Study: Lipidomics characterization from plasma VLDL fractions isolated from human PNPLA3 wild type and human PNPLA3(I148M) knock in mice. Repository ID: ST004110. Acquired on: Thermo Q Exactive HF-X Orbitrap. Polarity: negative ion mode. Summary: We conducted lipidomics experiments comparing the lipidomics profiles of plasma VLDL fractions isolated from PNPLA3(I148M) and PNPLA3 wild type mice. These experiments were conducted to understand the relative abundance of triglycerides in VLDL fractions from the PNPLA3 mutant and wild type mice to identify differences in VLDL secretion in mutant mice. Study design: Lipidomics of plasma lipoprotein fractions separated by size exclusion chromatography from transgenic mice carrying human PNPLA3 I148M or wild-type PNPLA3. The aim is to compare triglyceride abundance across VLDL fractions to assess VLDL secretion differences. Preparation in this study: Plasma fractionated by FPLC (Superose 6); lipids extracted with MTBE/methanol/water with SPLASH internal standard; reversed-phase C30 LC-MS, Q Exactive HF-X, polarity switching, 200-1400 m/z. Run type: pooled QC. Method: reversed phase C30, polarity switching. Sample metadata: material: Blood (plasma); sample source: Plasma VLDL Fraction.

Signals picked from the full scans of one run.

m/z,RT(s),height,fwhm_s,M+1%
355.0293,80,3.2e5,7,21
249.0064,80,1.9e5,15,-
257.8572,80,9.7e4,14,-
248.9054,81,3.4e5,4,-
309.1713,81,2.4e5,8,22
249.0095,81,1.2e5,5,-
249.0416,82,3.1e5,7,-
333.0773,82,1.1e5,6,-
236.1057,83,1.4e5,8,-
248.8980,83,4.1e5,7,-
221.1544,84,9.1e4,9,-
249.0062,84,1.9e5,5,-
249.0491,84,4.1e5,20,-
239.1291,85,3.2e5,8,20
317.0824,87,1.1e5,5,-
248.9450,87,1.6e5,5,-
231.8849,88,3.0e5,44,-
409.1087,88,1.7e5,7,-
233.8820,88,1.2e5,38,-
242.0828,89,1.7e5,8,-
523.1018,89,9.5e4,6,-
248.8978,89,3.9e5,3,-
246.8528,90,2.1e5,38,-
248.9375,90,1.3e5,4,-
248.9409,91,2.1e5,30,-
282.0984,91,1.3e5,8,-
248.9049,92,3.6e5,6,-
249.0425,93,4.0e5,2,-
435.9486,94,9.5e4,8,33
265.1577,95,3.2e5,12,19
293.1402,96,1.0e5,9,-
208.0978,96,4.0e5,7,-
442.9387,96,9.0e4,7,-
431.0455,96,9.0e4,7,-
438.9443,97,3.9e5,9,-
267.9193,97,1.0e5,22,-
403.0489,98,3.3e5,9,26
451.9671,98,2.0e5,6,21
236.9302,98,1.9e5,53,-
497.0356,98,1.7e5,8,32
348.8605,98,1.3e5,25,-
471.0361,98,1.2e5,8,-
562.8745,98,1.1e5,10,-
593.9769,98,9.8e4,8,36
560.8767,98,2.3e5,20,-
225.9082,98,2.1e5,29,-
445.9774,98,1.8e5,8,-
227.9066,98,1.5e5,26,-
421.9734,98,1.1e5,8,-
256.9555,99,1.4e5,54,-
249.0234,99,9.8e4,34,-
265.1483,100,4.0e5,9,19
248.9449,100,2.0e5,11,-
289.0877,100,9.5e4,8,-
248.8506,100,2.1e5,38,-
248.7304,102,1.2e5,3,-
230.9560,102,9.7e4,26,-
274.9608,102,1.2e5,15,-
250.8476,102,1.4e5,34,-
357.1034,104,2.9e5,67,-
238.0080,105,1.1e5,48,-
249.0098,106,9.0e4,4,-
249.0402,107,1.4e5,5,-
233.9309,107,3.5e5,60,-
336.8593,107,2.3e5,2,-
293.8855,107,2.3e5,21,-
227.8942,107,2.2e5,2,-
352.8544,107,1.9e5,1,-
239.9498,107,1.7e5,2,-
232.9319,107,1.6e5,1,-
303.9140,107,1.5e5,3,-
307.9374,107,1.4e5,5,-
214.8792,107,1.3e5,12,-
241.9139,108,3.6e5,57,-
233.1545,109,9.2e4,7,-
248.9449,112,2.1e5,12,-
249.0100,112,9.6e4,6,-
249.0415,112,3.3e5,3,-
222.8782,114,1.7e5,58,-
249.0060,114,1.9e5,11,-
220.8775,114,1.2e5,53,-
219.8784,115,1.3e5,45,-
248.9052,115,3.2e5,2,-
216.8795,115,1.1e5,32,-
249.0020,115,2.1e5,17,-
309.9018,117,1.4e5,56,-
290.8657,117,9.5e4,11,-
572.8879,117,9.7e4,41,-
249.0416,118,3.3e5,3,-
248.9375,119,9.2e4,3,-
312.1723,120,2.3e5,12,-
248.9408,120,2.4e5,23,-
249.2144,121,1.1e5,4,-
426.9678,123,1.7e5,14,-
533.0213,124,2.1e5,11,-
478.0686,125,9.5e4,12,-
249.0501,125,2.9e5,5,-
522.9923,126,3.9e5,12,-
590.9800,126,2.9e5,10,-
512.9636,126,2.4e5,11,-
591.9768,126,3.8e5,11,38
524.9893,126,2.0e5,10,-
477.0679,126,2.7e5,10,-
667.9958,126,1.2e5,9,40
828.1158,126,1.0e5,7,-
571.0548,126,2.7e5,11,41
525.9867,126,1.3e5,10,24
505.0651,126,1.2e5,6,-
534.0184,127,1.4e5,9,-
249.2139,127,1.3e5,4,-
545.0553,127,2.0e5,10,36
504.0679,127,1.9e5,10,-
515.9575,128,1.8e5,10,33
248.7299,128,1.6e5,6,-
350.8676,132,1.4e5,1,-
209.8337,132,1.2e5,1,-
249.2141,133,1.1e5,10,-
203.9365,136,9.1e4,11,-
538.3157,137,1.2e5,10,-
612.3319,137,3.4e5,11,34
248.9050,138,3.2e5,2,-
210.8840,141,1.0e5,2,-
236.9301,142,1.3e5,19,-
248.9370,142,1.2e5,2,-
524.2790,143,3.7e5,11,31
249.0100,145,9.5e4,7,-
248.9448,147,2.1e5,14,-
249.1731,148,1.1e5,8,-
236.9299,148,1.3e5,3,-
248.7764,149,1.1e5,3,-
500.2793,150,2.0e5,11,-
565.3350,150,3.9e5,8,21
212.9653,151,9.8e4,8,-
236.9296,151,1.3e5,5,-
249.1735,152,9.5e4,5,-
249.0098,154,1.1e5,3,-
204.0457,155,1.4e5,53,-
249.0416,155,3.5e5,5,-
476.2789,156,1.2e5,6,-
248.7300,158,1.2e5,2,-
248.9369,159,1.2e5,6,-
249.0061,159,2.6e5,22,-
212.8556,159,1.0e5,8,-
249.2141,161,1.2e5,2,-
249.0101,162,9.8e4,2,-
249.0021,164,2.2e5,4,-
249.8768,164,2.1e5,86,-
249.0093,165,9.6e4,3,-
260.0355,165,1.9e5,100,-
249.0501,166,3.5e5,4,-
232.0411,166,2.4e5,108,-
248.7302,166,1.3e5,4,-
249.0233,167,9.0e4,29,-
248.9450,167,1.9e5,4,-
249.1732,168,9.5e4,4,-
249.0059,169,2.3e5,6,-
289.1420,169,1.1e5,67,-
299.0957,170,1.5e5,9,-
217.9886,170,1.0e5,63,-
249.0424,170,4.1e5,4,-
249.0098,170,1.3e5,13,-
258.9089,173,3.1e5,105,-
339.2004,173,2.6e5,19,-
541.3352,173,2.5e5,7,20
248.9370,173,1.2e5,13,-
248.9408,175,2.8e5,32,19
215.9165,175,1.0e5,35,-
274.0879,176,3.1e5,146,15
312.9190,177,1.1e5,35,-
212.8505,177,1.0e5,13,-
646.0746,178,1.2e5,8,-
245.9840,178,2.0e5,100,-
248.7297,178,1.4e5,7,-
577.0858,178,3.4e5,11,44
674.0275,178,3.0e5,8,51
248.9451,178,2.5e5,8,-
239.0596,178,2.1e5,11,-
619.0743,178,2.0e5,11,52
255.9145,178,1.5e5,88,-
589.9768,178,1.3e5,12,-
742.0145,178,1.1e5,5,-
562.0494,178,1.0e5,5,-
709.9882,178,1.0e5,11,-
223.0283,179,1.2e5,7,-
212.8559,179,1.0e5,6,-
976.1519,179,9.0e4,5,84
645.0737,180,2.5e5,12,-
561.0401,180,2.1e5,8,38
551.0866,180,1.8e5,12,51
579.0841,180,9.7e4,13,-
560.0343,180,2.0e5,12,-
647.0723,180,9.2e4,8,-
249.2138,180,1.3e5,9,-
249.0059,183,2.4e5,19,-
348.8988,183,1.3e5,25,-
323.9018,185,1.0e5,9,-
236.9299,185,1.4e5,35,-
211.9243,186,1.6e5,75,-
249.1729,187,1.2e5,6,-
212.8987,188,1.8e5,186,-
369.8918,188,1.5e5,65,-
249.2139,188,1.5e5,2,-
212.9655,188,1.1e5,8,-
248.7774,188,9.2e4,4,-
212.8531,188,1.2e5,21,-
372.8866,189,3.5e5,92,-
608.3190,190,1.2e5,9,-
295.8666,191,1.8e5,73,-
212.9691,191,1.1e5,21,-
214.9191,191,2.5e5,93,-
326.8967,191,1.6e5,55,-
212.8512,191,1.2e5,24,-
249.0233,191,9.2e4,28,-
249.0098,192,9.5e4,4,-
485.3387,195,1.8e5,7,36
294.8701,196,1.1e5,22,-
373.8859,196,9.8e4,14,-
236.9296,196,1.2e5,16,-
212.9011,197,1.7e5,14,-
201.8494,197,1.0e5,20,-
248.9371,198,1.2e5,4,-
293.8701,198,4.0e5,117,-
452.2792,199,1.8e5,8,-
200.8510,199,3.4e5,112,-
301.9044,200,9.4e4,18,-
202.8571,201,1.9e5,87,-
572.3850,202,3.2e5,9,-
513.3693,202,1.6e5,8,39
248.9450,202,2.5e5,26,-
212.9226,202,1.7e5,193,-
641.3785,202,1.1e5,6,-
575.3973,203,3.0e5,9,-
248.7302,203,1.5e5,2,-
214.9145,203,2.4e5,111,-
312.8363,203,1.7e5,83,-
231.9092,203,1.3e5,88,-
248.7768,203,1.0e5,4,-
249.0099,205,9.2e4,1,-
417.8764,207,3.7e5,112,-
256.9066,207,3.1e5,149,-
212.8546,207,1.2e5,10,-
236.9297,207,9.4e4,4,-
304.8986,208,1.8e5,50,-
418.8769,208,1.6e5,70,-
313.1120,208,1.2e5,8,-
486.3422,209,3.8e5,8,-
484.3324,210,1.2e5,6,-
478.2944,212,1.0e5,8,-
212.9201,215,1.5e5,36,-
249.1726,217,1.4e5,9,-
248.7774,217,1.0e5,4,-
248.7306,218,2.1e5,1,-
212.8549,219,1.2e5,9,-
249.0103,219,1.1e5,3,-
350.2708,220,2.3e5,7,-
236.9296,220,1.1e5,12,-
249.0065,220,2.3e5,9,-
248.7290,223,1.6e5,2,-
249.2143,223,1.5e5,3,-
212.8517,224,1.1e5,7,-
248.9452,224,2.1e5,5,-
236.9298,224,1.1e5,6,-
260.8990,225,1.9e5,109,-
249.0501,226,4.0e5,6,-
249.0100,228,1.3e5,3,-
228.8536,230,2.8e5,163,-
680.4156,230,1.6e5,14,48
249.0498,231,3.6e5,2,-
212.9692,232,1.0e5,24,-
248.9448,233,2.2e5,7,-
249.0414,236,3.2e5,2,-
248.7306,236,1.5e5,2,-
249.1723,237,1.2e5,3,-
312.8777,237,1.2e5,28,-
554.3470,238,1.4e5,7,29
249.0063,240,2.7e5,14,-
248.9364,240,1.4e5,2,-
249.0020,241,2.5e5,10,-
212.8519,241,1.0e5,15,-
248.9408,243,3.0e5,80,-
212.9653,243,1.2e5,12,-
248.7297,243,1.5e5,6,-
212.9697,244,9.8e4,10,-
212.9010,245,1.2e5,14,-
212.8551,245,1.1e5,4,-
248.7762,246,1.2e5,2,-
249.0233,246,9.2e4,20,-
249.0019,249,2.5e5,8,-
248.9373,251,1.2e5,2,-
236.9299,252,1.1e5,3,-
312.9190,253,1.1e5,29,-
280.8986,254,2.6e5,217,-
249.1723,254,1.0e5,3,-
248.7299,255,1.5e5,4,-
249.2139,255,1.3e5,4,-
249.0417,257,4.0e5,5,-
249.0501,257,4.0e5,5,-
738.0177,259,2.8e5,8,56
784.0069,259,1.1e5,7,-
694.0935,259,9.1e4,10,-
660.0009,260,3.7e5,5,-
661.9988,260,3.4e5,5,37
670.0306,260,2.8e5,11,58
338.2708,260,2.2e5,7,-
327.1271,260,1.9e5,9,-
740.0152,260,1.7e5,5,45
652.1059,260,1.6e5,8,-
749.0465,260,1.4e5,8,-
581.1410,261,2.5e5,11,-
682.0577,261,2.2e5,10,44
625.1057,261,1.9e5,9,50
693.0927,261,1.6e5,12,-
653.1033,261,1.1e5,9,43
637.0587,261,1.1e5,7,-
651.1050,261,2.7e5,12,-
223.0283,261,2.5e5,6,-
748.0469,261,2.3e5,8,-
634.0533,261,2.2e5,12,-
635.0585,262,3.2e5,12,43
719.0928,262,2.4e5,12,54
582.1419,262,1.5e5,6,-
661.0011,262,1.5e5,5,-
248.9374,262,1.2e5,6,-
795.0366,262,1.1e5,11,-
583.1393,262,1.1e5,5,-
313.0789,262,1.5e5,12,-
636.0611,262,1.3e5,11,-
236.9296,262,1.2e5,15,-
427.1584,262,1.1e5,7,38
249.0058,263,2.6e5,9,-
794.0362,263,1.5e5,10,-
796.0349,263,9.0e4,6,-
582.9196,263,1.3e5,16,38
202.0299,264,9.4e4,19,-
249.0506,264,2.7e5,3,-
248.9449,264,2.5e5,5,-
356.1652,264,1.0e5,5,-
249.0503,268,3.7e5,3,-
249.0096,268,1.3e5,10,-
568.3628,269,3.8e5,11,44
212.9010,269,9.9e4,7,-
249.1724,272,1.1e5,5,-
212.8551,272,9.2e4,3,-
248.7770,273,1.1e5,5,-
240.9114,273,1.0e5,15,-
248.7296,273,1.7e5,1,-
216.8534,274,1.7e5,143,-
249.0059,275,2.7e5,9,-
248.9370,275,1.2e5,11,52
248.9449,276,2.5e5,11,-
326.2703,276,1.3e5,9,-
353.1430,277,1.1e5,7,-
212.9011,277,1.2e5,5,-
249.0100,279,1.2e5,4,-
249.1732,280,9.7e4,5,-
249.0062,282,2.8e5,18,-
403.1584,285,1.8e5,8,36
448.1564,286,9.1e4,6,-
248.9448,286,2.4e5,4,-
248.9055,286,3.7e5,2,-
249.0408,288,2.8e5,3,-
212.8553,288,9.2e4,8,-
249.1723,290,1.0e5,5,-
248.7774,291,1.0e5,3,-
346.8722,292,1.3e5,2,-
275.8961,293,1.3e5,44,-
249.0409,294,3.7e5,7,-
508.3414,296,1.8e5,9,-
636.3503,298,9.8e4,10,-
236.9295,299,1.2e5,7,-
584.9148,300,1.4e5,28,-
248.9052,301,4.1e5,3,-
248.9371,301,1.2e5,5,-
243.9061,301,1.4e5,57,-
249.0416,303,3.9e5,2,-
614.8842,303,1.1e5,11,-
492.1441,304,2.1e5,8,-
249.0096,304,1.0e5,3,-
424.1567,305,2.5e5,8,35
395.1534,305,1.3e5,7,32
249.2139,306,1.4e5,5,-
480.3103,307,2.0e5,9,-
620.8732,307,1.6e5,45,-
248.9495,308,2.4e5,80,-
236.9297,309,1.2e5,13,-
241.9139,309,1.4e5,3,-
212.9011,312,1.1e5,3,-
248.9049,312,3.9e5,6,-
248.9323,314,1.0e5,1,-
458.8946,314,9.8e4,15,-
356.1610,314,1.3e5,27,-
249.0098,314,1.2e5,9,-
248.9374,314,1.5e5,7,-
249.1735,317,9.3e4,2,-
236.9298,318,1.1e5,5,-
212.9011,318,9.2e4,7,-
341.1429,321,9.3e4,7,-
248.9407,321,2.7e5,15,-
249.0095,321,1.3e5,3,-
249.1728,324,1.1e5,3,-
